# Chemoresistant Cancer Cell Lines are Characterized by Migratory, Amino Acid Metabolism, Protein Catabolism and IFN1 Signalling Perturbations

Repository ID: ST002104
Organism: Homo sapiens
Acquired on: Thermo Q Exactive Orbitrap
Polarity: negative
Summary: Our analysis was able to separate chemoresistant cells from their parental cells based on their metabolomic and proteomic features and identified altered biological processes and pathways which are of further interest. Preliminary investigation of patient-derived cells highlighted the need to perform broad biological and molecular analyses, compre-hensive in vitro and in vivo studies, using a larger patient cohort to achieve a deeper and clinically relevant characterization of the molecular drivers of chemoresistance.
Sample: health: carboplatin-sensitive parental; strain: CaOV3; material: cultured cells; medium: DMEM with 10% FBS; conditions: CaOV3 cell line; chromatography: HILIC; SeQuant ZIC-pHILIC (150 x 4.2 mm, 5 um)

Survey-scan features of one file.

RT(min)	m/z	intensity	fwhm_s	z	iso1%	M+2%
28.86	116.8992	2.5e7	85	-	-	-
28.86	214.7975	1.9e7	47	-	-	-
28.86	203.8339	1.8e7	109	-	-	-
28.86	528.4556	1.7e7	44	-	-	-
28.86	212.7998	1.4e7	46	-	-	-
28.86	532.4509	1.3e7	45	-	-	-
28.86	96.9353	9.7e6	15	-	-	-
28.86	534.4485	7.1e6	45	-	-	-
28.86	430.5574	5.8e6	47	-	-	-
28.86	118.8967	5.6e6	83	-	-	-
28.87	330.6617	3.0e7	69	-	-	-
28.87	530.4532	1.9e7	45	-	-	-
28.87	216.7951	1.2e7	46	-	-	-
28.87	526.4581	8.9e6	44	-	-	-
28.87	336.6544	7.9e6	64	-	-	-
28.92	96.9353	9.0e6	6	-	-	-
29.02	332.6593	3.3e7	68	-	-	-
29.02	328.6640	1.2e7	67	-	-	-
29.04	334.6568	2.1e7	69	-	-	-
29.04	89.0242	5.4e6	25	-	-	-
29.17	89.0242	5.4e6	9	-	-	-
29.21	96.9353	8.2e6	7	-	-	-
29.22	232.7633	2.0e8	126	-	-	-
29.22	234.7609	1.5e8	126	-	-	-
29.22	230.7658	1.1e8	126	-	-	-
29.22	236.7584	5.3e7	126	-	-	-
29.34	238.7559	9.8e6	130	-	-	-
29.37	96.9353	7.1e6	17	-	-	-
29.52	89.0242	6.1e6	12	-	-	-
29.61	96.9353	5.8e6	9	-	-	-
29.78	96.9353	5.6e6	50	-	-	-
30.05	96.9695	1.1e7	100	-	-	-
30.08	89.0242	5.7e6	19	-	-	-
30.34	89.0242	5.8e6	4	-	-	-
30.41	89.0242	5.7e6	7	-	-	-
30.54	89.0242	5.7e6	6	-	-	-
30.82	89.0242	6.0e6	13	-	-	-
30.87	96.9695	1.3e7	48	-	-	-
31.20	89.0242	5.5e6	7	-	-	-
